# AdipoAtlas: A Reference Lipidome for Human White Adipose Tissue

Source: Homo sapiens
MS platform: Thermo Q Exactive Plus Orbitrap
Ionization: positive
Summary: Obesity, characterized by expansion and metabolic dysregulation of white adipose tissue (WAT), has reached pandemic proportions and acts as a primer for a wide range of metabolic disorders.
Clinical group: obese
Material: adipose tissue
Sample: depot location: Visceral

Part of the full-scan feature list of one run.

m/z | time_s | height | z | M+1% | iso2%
429.301 | 81 | 5.2e5 | - | - | -
191.180 | 81 | 4.7e5 | - | - | -
204.123 | 81 | 3.7e5 | - | - | -
187.097 | 81 | 3.0e5 | - | - | -
284.295 | 81 | 2.7e5 | - | - | -
737.516 | 81 | 2.4e5 | - | - | -
940.679 | 81 | 2.3e5 | 1 | 68 | -
227.128 | 81 | 1.1e6 | - | - | -
327.217 | 81 | 3.1e5 | - | - | -
233.190 | 81 | 2.1e5 | - | - | -
186.132 | 81 | 2.1e5 | - | - | -
246.170 | 82 | 2.1e6 | 1 | 13 | -
185.117 | 82 | 1.1e6 | - | - | -
462.335 | 82 | 9.2e5 | 1 | 21 | -
213.112 | 82 | 7.8e5 | - | - | -
251.126 | 82 | 3.5e5 | - | - | -
230.139 | 82 | 3.5e5 | - | - | -
986.722 | 82 | 9.0e5 | - | - | -
426.325 | 82 | 7.6e5 | - | - | -
548.328 | 82 | 5.7e5 | - | - | -
348.275 | 82 | 5.0e5 | - | - | -
947.730 | 82 | 4.5e5 | - | - | -
736.513 | 82 | 4.1e5 | - | - | -
256.264 | 82 | 3.4e5 | - | - | -
984.706 | 82 | 3.0e5 | 1 | 59 | -
783.565 | 82 | 2.5e5 | - | - | -
540.877 | 82 | 2.5e5 | - | - | -
609.408 | 82 | 2.1e5 | - | - | -
723.501 | 82 | 2.0e5 | - | - | -
344.207 | 82 | 1.9e5 | - | - | -
878.605 | 83 | 4.9e5 | 1 | 51 | -
398.342 | 83 | 3.3e5 | - | - | -
988.729 | 83 | 2.1e5 | - | - | -
483.879 | 83 | 2.0e5 | - | - | -
233.139 | 83 | 1.9e5 | - | - | -
190.109 | 83 | 8.4e5 | - | - | -
262.165 | 83 | 3.5e5 | - | - | -
185.117 | 84 | 1.3e6 | - | - | -
238.165 | 84 | 3.9e5 | - | - | -
197.118 | 84 | 3.3e5 | - | - | -
215.128 | 84 | 3.2e5 | - | - | -
212.165 | 84 | 1.1e6 | 1 | 16 | -
918.695 | 84 | 8.2e5 | 1 | 53 | -
946.727 | 84 | 8.0e5 | - | - | -
412.309 | 84 | 6.0e5 | 2 | 43 | -
964.737 | 84 | 4.3e5 | - | - | -
206.140 | 84 | 4.0e5 | - | - | -
948.743 | 84 | 3.3e5 | 1 | 63 | -
958.690 | 84 | 2.6e5 | 1 | 74 | -
960.705 | 84 | 2.0e5 | - | - | -
934.690 | 84 | 2.0e5 | - | - | -
274.274 | 85 | 1.5e6 | 1 | 17 | -
448.821 | 85 | 1.4e6 | 2 | 29 | -
230.175 | 85 | 1.2e6 | 1 | 12 | -
264.181 | 85 | 1.1e6 | 1 | 17 | -
526.359 | 85 | 9.5e5 | 1 | 19 | -
269.136 | 85 | 9.3e5 | - | - | -
208.100 | 85 | 6.7e5 | - | - | -
920.711 | 85 | 6.3e5 | - | - | -
524.331 | 85 | 6.3e5 | 2 | 69 | -
280.176 | 85 | 4.0e5 | - | - | -
604.424 | 85 | 3.9e5 | - | - | -
214.095 | 85 | 3.3e5 | - | - | -
350.233 | 85 | 2.6e5 | - | - | -
338.217 | 85 | 2.6e5 | - | - | -
288.253 | 85 | 2.5e5 | - | - | -
498.866 | 85 | 2.0e5 | - | - | -
458.824 | 85 | 1.9e5 | - | - | -
165.114 | 85 | 1.7e6 | - | - | -
490.322 | 85 | 1.2e6 | - | - | -
178.109 | 85 | 1.1e6 | - | - | -
192.125 | 85 | 9.9e5 | - | - | -
165.051 | 85 | 9.8e5 | - | - | -
176.093 | 85 | 6.1e5 | - | - | -
219.136 | 85 | 4.0e5 | - | - | -
231.135 | 85 | 3.8e5 | - | - | -
945.714 | 85 | 3.3e5 | - | - | -
263.149 | 85 | 2.6e5 | - | - | -
388.267 | 85 | 2.1e5 | - | - | -
245.139 | 86 | 6.4e5 | - | - | -
405.301 | 86 | 4.3e5 | 2 | 55 | -
540.375 | 86 | 4.0e5 | - | - | -
483.377 | 86 | 3.2e5 | - | - | -
469.361 | 86 | 2.1e5 | - | - | -
437.363 | 86 | 3.3e5 | - | - | -
394.267 | 86 | 2.5e5 | - | - | -
604.926 | 86 | 2.1e5 | - | - | -
526.861 | 87 | 4.6e5 | - | - | -
214.085 | 87 | 3.7e5 | - | - | -
419.775 | 87 | 3.4e5 | 2 | 59 | -
498.364 | 87 | 3.3e5 | - | - | -
372.231 | 87 | 2.4e5 | - | - | -
323.182 | 87 | 6.2e5 | - | - | -
722.999 | 87 | 4.1e5 | - | - | -
921.714 | 87 | 3.8e5 | - | - | -
402.234 | 87 | 3.4e5 | - | - | -
963.725 | 87 | 3.3e5 | - | - | -
416.286 | 87 | 3.0e5 | - | - | -
965.741 | 87 | 2.8e5 | - | - | -
388.241 | 87 | 2.2e5 | - | - | -
225.110 | 87 | 2.0e5 | - | - | -
827.592 | 88 | 2.2e5 | - | - | -
393.210 | 88 | 1.6e6 | 1 | 19 | -
409.184 | 88 | 4.9e5 | - | - | -
280.186 | 88 | 3.4e5 | 3 | 45 | -
491.326 | 88 | 2.9e5 | - | - | -
205.091 | 88 | 2.8e5 | - | - | -
583.509 | 88 | 2.0e5 | - | - | -
246.207 | 89 | 2.6e6 | 1 | 14 | -
441.330 | 89 | 1.6e6 | - | - | -
371.228 | 89 | 1.5e6 | - | - | -
526.293 | 89 | 1.3e6 | 1 | 30 | -
183.138 | 89 | 1.1e6 | - | - | -
794.570 | 89 | 1.0e6 | 1 | 55 | -
792.554 | 89 | 8.3e5 | 1 | 50 | -
484.349 | 89 | 8.1e5 | - | - | -
448.338 | 89 | 6.3e5 | 2 | 62 | -
962.721 | 89 | 5.7e5 | - | - | -
722.498 | 89 | 5.7e5 | - | - | -
544.304 | 89 | 5.0e5 | - | - | -
374.239 | 89 | 4.4e5 | - | - | -
772.542 | 89 | 3.4e5 | 2 | 71 | -
937.709 | 89 | 2.9e5 | - | - | -
811.597 | 89 | 2.5e5 | - | - | -
1006.653 | 89 | 2.3e5 | - | - | -
611.541 | 89 | 2.2e5 | - | - | -
361.274 | 89 | 2.1e5 | - | - | -
511.372 | 89 | 2.1e5 | - | - | -
394.518 | 89 | 1.9e5 | - | - | -
513.347 | 89 | 4.7e5 | - | - | -
171.102 | 89 | 4.0e5 | - | - | -
451.314 | 89 | 3.9e5 | 2 | 62 | -
458.322 | 89 | 3.5e5 | - | - | -
316.285 | 89 | 3.1e5 | - | - | -
311.212 | 90 | 3.2e5 | - | - | -
420.790 | 90 | 2.8e5 | - | - | -
592.355 | 90 | 2.8e5 | - | - | -
441.832 | 90 | 8.0e5 | 2 | 34 | -
864.626 | 91 | 1.9e5 | - | - | -
512.344 | 91 | 2.1e6 | - | - | -
766.539 | 91 | 1.3e6 | 1 | 48 | -
185.117 | 91 | 7.0e5 | - | - | -
420.288 | 91 | 5.9e5 | - | - | -
810.565 | 91 | 5.0e5 | 1 | 47 | -
758.526 | 91 | 4.8e5 | - | - | -
246.243 | 91 | 4.6e5 | - | - | -
216.160 | 91 | 4.5e5 | - | - | -
936.706 | 91 | 3.6e5 | - | - | -
159.030 | 91 | 2.1e5 | - | - | -
522.261 | 91 | 2.0e5 | - | - | -
198.149 | 92 | 5.8e5 | - | - | -
484.850 | 92 | 4.3e5 | - | - | -
171.102 | 92 | 4.2e5 | - | - | -
214.086 | 92 | 3.2e5 | - | - | -
382.244 | 92 | 2.5e5 | - | - | -
455.346 | 92 | 2.4e5 | - | - | -
477.323 | 92 | 2.3e5 | 2 | 62 | -
772.586 | 92 | 2.0e5 | - | - | -
186.137 | 93 | 2.3e5 | - | - | -
165.077 | 94 | 5.6e5 | - | - | -
214.085 | 94 | 3.8e5 | - | - | -
471.336 | 94 | 3.2e5 | - | - | -
236.149 | 94 | 5.8e5 | - | - | -
770.570 | 94 | 5.1e5 | - | - | -
744.555 | 94 | 4.7e5 | - | - | -
184.064 | 94 | 3.7e5 | - | - | -
743.542 | 94 | 3.1e5 | - | - | -
203.139 | 94 | 3.0e5 | - | - | -
778.539 | 94 | 2.1e5 | - | - | -
219.123 | 95 | 1.9e6 | 1 | 9 | -
502.293 | 95 | 4.0e5 | 1 | 31 | -
434.824 | 95 | 2.3e5 | - | - | -
241.105 | 95 | 9.0e5 | - | - | -
625.520 | 95 | 2.2e5 | 1 | 54 | -
231.123 | 95 | 2.2e5 | - | - | -
427.816 | 95 | 2.2e5 | - | - | -
742.539 | 96 | 5.9e5 | - | - | -
201.112 | 96 | 4.4e5 | - | - | -
171.065 | 96 | 3.4e5 | - | - | -
504.309 | 96 | 3.3e5 | - | - | -
768.556 | 96 | 3.3e5 | - | - | -
745.514 | 96 | 2.5e5 | - | - | -
498.328 | 96 | 2.2e5 | - | - | -
771.573 | 96 | 2.0e5 | - | - | -
470.333 | 96 | 2.0e6 | 2 | 50 | -
358.202 | 96 | 1.7e6 | 1 | 22 | -
350.197 | 96 | 1.6e6 | - | - | -
371.266 | 96 | 1.2e6 | 1 | 22 | -
512.845 | 96 | 1.1e6 | 1 | 12 | -
284.099 | 96 | 1.1e6 | - | - | -
627.535 | 96 | 1.0e6 | - | - | -
534.349 | 96 | 8.8e5 | - | - | -
546.344 | 96 | 7.7e5 | 2 | 62 | -
434.322 | 96 | 4.6e5 | - | - | -
786.565 | 96 | 4.2e5 | 1 | 50 | -
167.093 | 96 | 3.5e5 | - | - | -
480.335 | 96 | 3.5e5 | - | - | -
171.102 | 96 | 3.3e5 | - | - | -
905.595 | 96 | 3.2e5 | - | - | -
788.581 | 96 | 2.9e5 | 1 | 54 | -
745.558 | 96 | 2.5e5 | - | - | -
599.504 | 96 | 2.4e5 | - | - | -
922.631 | 96 | 2.2e5 | - | - | -
605.551 | 96 | 2.0e5 | - | - | -
520.304 | 96 | 1.9e5 | - | - | -
211.133 | 97 | 8.8e5 | 1 | 14 | -
427.314 | 97 | 4.1e5 | - | - | -
394.267 | 97 | 2.6e5 | - | - | -
491.375 | 97 | 2.7e5 | - | - | -
520.377 | 97 | 2.1e5 | - | - | -
270.218 | 99 | 5.9e5 | 1 | 16 | -
415.254 | 99 | 5.8e5 | 1 | 28 | -
603.535 | 99 | 3.6e5 | - | - | -
255.028 | 99 | 2.5e5 | - | - | -
521.257 | 99 | 8.0e5 | - | - | -
904.592 | 99 | 6.1e5 | - | - | -
744.511 | 99 | 6.0e5 | 2 | 98 | -
628.539 | 99 | 4.4e5 | - | - | -
353.233 | 99 | 3.8e5 | - | - | -
760.549 | 99 | 3.7e5 | 1 | 55 | -
562.388 | 99 | 3.4e5 | - | - | -
887.565 | 99 | 3.4e5 | 1 | 64 | -
351.200 | 99 | 3.4e5 | - | - | -
446.260 | 99 | 3.3e5 | - | - | -
577.520 | 99 | 2.8e5 | - | - | -
339.290 | 99 | 2.7e5 | - | - | -
214.001 | 99 | 2.6e5 | - | - | -
460.312 | 99 | 2.0e5 | - | - | -
463.343 | 100 | 1.4e6 | 2 | 45 | -
548.373 | 100 | 6.2e5 | - | - | -
506.362 | 100 | 5.1e5 | - | - | -
453.210 | 100 | 4.9e5 | 1 | 30 | -
626.437 | 100 | 4.3e5 | - | - | -
330.250 | 100 | 3.9e5 | - | - | -
505.390 | 100 | 3.6e5 | 2 | 68 | -
473.328 | 100 | 3.1e5 | 2 | 70 | -
518.308 | 100 | 3.0e5 | - | - | -
794.554 | 100 | 3.0e5 | 2 | 82 | -
213.149 | 100 | 2.9e5 | - | - | -
278.688 | 100 | 2.4e5 | - | - | -
244.227 | 100 | 2.4e5 | - | - | -
227.212 | 100 | 2.2e5 | - | - | -
555.365 | 100 | 2.1e5 | 1 | 52 | -
156.077 | 100 | 2.0e5 | - | - | -
723.501 | 100 | 2.0e5 | - | - | -
781.041 | 100 | 4.2e5 | 2 | 52 | -
218.212 | 100 | 4.2e5 | - | - | -
759.028 | 100 | 3.5e5 | - | - | -
171.102 | 100 | 3.3e5 | - | - | -
214.180 | 100 | 2.0e5 | - | - | -
902.576 | 100 | 1.9e5 | - | - | -
431.296 | 101 | 2.6e5 | 3 | 46 | -
477.359 | 101 | 2.0e5 | - | - | -
278.186 | 101 | 7.5e5 | - | - | -
181.086 | 101 | 3.3e5 | - | - | -
323.723 | 101 | 3.0e5 | - | - | -
184.133 | 101 | 2.4e5 | - | - | -
437.236 | 102 | 1.4e6 | 1 | 17 | -
534.858 | 102 | 8.6e5 | - | - | -
470.351 | 102 | 5.5e5 | - | - | -
548.874 | 102 | 5.3e5 | - | - | -
167.093 | 102 | 5.0e5 | - | - | -
442.301 | 102 | 4.8e5 | - | - | -
323.473 | 102 | 3.6e5 | - | - | -
245.096 | 102 | 2.0e5 | - | - | -
165.051 | 102 | 1.1e6 | - | - | -
414.337 | 102 | 6.2e5 | - | - | -
626.939 | 102 | 3.0e5 | - | - | -
320.243 | 102 | 2.6e5 | - | - | -
166.109 | 102 | 2.0e5 | - | - | -
192.125 | 103 | 1.1e6 | - | - | -
194.140 | 103 | 6.6e5 | - | - | -
177.114 | 103 | 6.3e5 | - | - | -
180.125 | 103 | 5.8e5 | - | - | -
155.129 | 103 | 5.2e5 | - | - | -
367.208 | 103 | 5.0e5 | - | - | -
219.136 | 103 | 4.5e5 | - | - | -
171.102 | 103 | 3.9e5 | - | - | -
233.151 | 103 | 2.9e5 | - | - | -
185.065 | 103 | 2.1e5 | - | - | -
199.097 | 103 | 4.8e5 | - | - | -
214.085 | 103 | 2.8e5 | - | - | -
290.189 | 103 | 2.8e5 | - | - | -
470.853 | 103 | 2.7e5 | - | - | -
183.124 | 103 | 2.1e5 | - | - | -
153.114 | 104 | 2.4e6 | 1 | 9 | -
151.098 | 104 | 2.3e6 | - | - | -
165.114 | 104 | 1.6e6 | 1 | 11 | -
178.109 | 104 | 1.2e6 | - | - | -
167.129 | 104 | 1.0e6 | - | - | -
190.109 | 104 | 9.4e5 | - | - | -
492.848 | 104 | 6.9e5 | - | - | -
176.093 | 104 | 6.2e5 | - | - | -
161.082 | 104 | 5.7e5 | - | - | -
179.129 | 104 | 5.3e5 | - | - | -
206.140 | 104 | 5.3e5 | - | - | -
204.125 | 104 | 4.9e5 | - | - | -
179.093 | 104 | 4.4e5 | - | - | -
202.109 | 104 | 4.4e5 | - | - | -
231.136 | 104 | 4.1e5 | - | - | -
493.293 | 104 | 3.9e5 | 1 | 34 | -
208.156 | 104 | 3.6e5 | - | - | -
175.098 | 104 | 3.5e5 | - | - | -
188.093 | 104 | 2.9e5 | - | - | -
220.156 | 104 | 2.5e5 | - | - | -
229.120 | 104 | 2.5e5 | - | - | -
154.134 | 104 | 2.4e5 | - | - | -
442.803 | 104 | 2.4e5 | - | - | -
191.129 | 104 | 2.4e5 | - | - | -
156.113 | 104 | 2.3e5 | - | - | -
216.125 | 104 | 2.2e5 | - | - | -
218.140 | 104 | 2.2e5 | - | - | -
205.120 | 104 | 2.1e5 | - | - | -
196.156 | 104 | 2.0e5 | - | - | -
159.030 | 104 | 2.0e5 | - | - | -
189.114 | 104 | 1.9e5 | - | - | -
235.168 | 104 | 1.9e5 | - | - | -
534.357 | 104 | 1.4e6 | 1 | 17 | -
166.073 | 104 | 3.6e5 | - | - | -
767.527 | 104 | 2.8e5 | - | - | -
301.126 | 104 | 2.7e5 | - | - | -
163.083 | 104 | 2.4e5 | - | - | -
324.119 | 104 | 2.2e5 | - | - | -
490.286 | 105 | 3.3e5 | - | - | -
214.095 | 105 | 3.1e5 | - | - | -
506.864 | 105 | 3.0e5 | - | - | -
511.304 | 106 | 6.2e5 | 1 | 31 | -
171.102 | 106 | 5.2e5 | - | - | -
418.265 | 106 | 3.8e5 | - | - | -
214.085 | 106 | 3.7e5 | - | - | -
527.905 | 106 | 2.6e5 | - | - | -
229.107 | 106 | 2.4e5 | - | - | -
509.288 | 106 | 2.1e5 | - | - | -
415.340 | 106 | 2.0e5 | - | - | -
338.135 | 106 | 6.7e5 | - | - | -
456.335 | 106 | 3.6e5 | - | - | -
434.780 | 107 | 2.2e5 | - | - | -
565.284 | 107 | 9.4e5 | - | - | -
766.524 | 107 | 6.4e5 | 2 | 85 | -
217.107 | 107 | 2.1e5 | - | - | -
584.401 | 107 | 2.0e5 | - | - | -
492.346 | 108 | 1.4e6 | 1 | 20 | -
568.357 | 108 | 8.7e5 | 2 | 58 | -
780.539 | 108 | 5.2e5 | - | - | -
185.117 | 108 | 3.4e5 | - | - | -
502.348 | 108 | 2.4e5 | - | - | -
581.258 | 108 | 1.9e5 | - | - | -
169.086 | 108 | 1.5e6 | 1 | 11 | -
340.197 | 108 | 1.1e6 | - | - | -
495.341 | 108 | 2.0e5 | - | - | -
217.107 | 109 | 2.5e5 | - | - | -
157.086 | 109 | 2.0e6 | 1 | 10 | -
197.079 | 109 | 7.8e5 | - | - | -
171.102 | 110 | 5.0e5 | - | - | -
527.404 | 110 | 4.5e5 | - | - | -
499.336 | 110 | 4.2e5 | 2 | 66 | -
570.386 | 110 | 4.2e5 | - | - | -
430.961 | 110 | 3.1e5 | - | - | -
422.775 | 110 | 2.4e5 | - | - | -
221.152 | 110 | 2.1e5 | - | - | -
165.051 | 110 | 1.3e6 | - | - | -
485.356 | 110 | 8.7e5 | 2 | 51 | -
578.375 | 110 | 7.3e5 | 1 | 23 | -
648.381 | 110 | 4.8e5 | - | - | -
648.450 | 110 | 4.6e5 | - | - | -
521.851 | 110 | 3.9e5 | 2 | 32 | -
449.327 | 110 | 3.2e5 | 2 | 45 | -
816.568 | 110 | 3.1e5 | 2 | 86 | -
566.287 | 110 | 2.8e5 | - | - | -
338.622 | 110 | 2.1e5 | - | - | -
513.388 | 111 | 3.3e5 | 2 | 53 | -
423.026 | 111 | 2.6e5 | - | - | -
409.316 | 111 | 2.2e5 | - | - | -
563.365 | 111 | 2.0e5 | 3 | 107 | -
562.334 | 112 | 4.1e5 | - | - | -
648.952 | 112 | 2.9e5 | 2 | 58 | -
431.314 | 112 | 2.5e6 | 1 | 25 | -
834.682 | 112 | 1.6e6 | 1 | 58 | 17
360.150 | 112 | 1.6e6 | 1 | 14 | -
839.637 | 112 | 4.8e5 | 1 | 51 | -
391.321 | 112 | 4.5e5 | 1 | 32 | -
802.553 | 112 | 4.4e5 | 2 | 92 | -
426.358 | 112 | 4.2e5 | - | - | -
467.385 | 112 | 3.5e5 | 1 | 42 | -
307.227 | 112 | 3.3e5 | - | - | -
321.243 | 112 | 2.9e5 | - | - | -
338.422 | 112 | 2.5e5 | - | - | -
694.598 | 112 | 2.1e5 | - | - | -
179.107 | 112 | 2.1e5 | - | - | -
454.389 | 113 | 1.4e6 | 1 | 32 | -
165.091 | 113 | 5.8e5 | - | - | -
151.076 | 113 | 4.4e5 | - | - | -
177.091 | 113 | 3.0e5 | - | - | -
576.342 | 113 | 2.4e5 | - | - | -
279.196 | 113 | 2.3e5 | - | - | -
265.180 | 113 | 2.3e5 | - | - | -
293.211 | 113 | 2.3e5 | - | - | -
335.258 | 113 | 2.2e5 | - | - | -
251.164 | 113 | 2.0e5 | - | - | -
163.076 | 113 | 1.9e5 | - | - | -
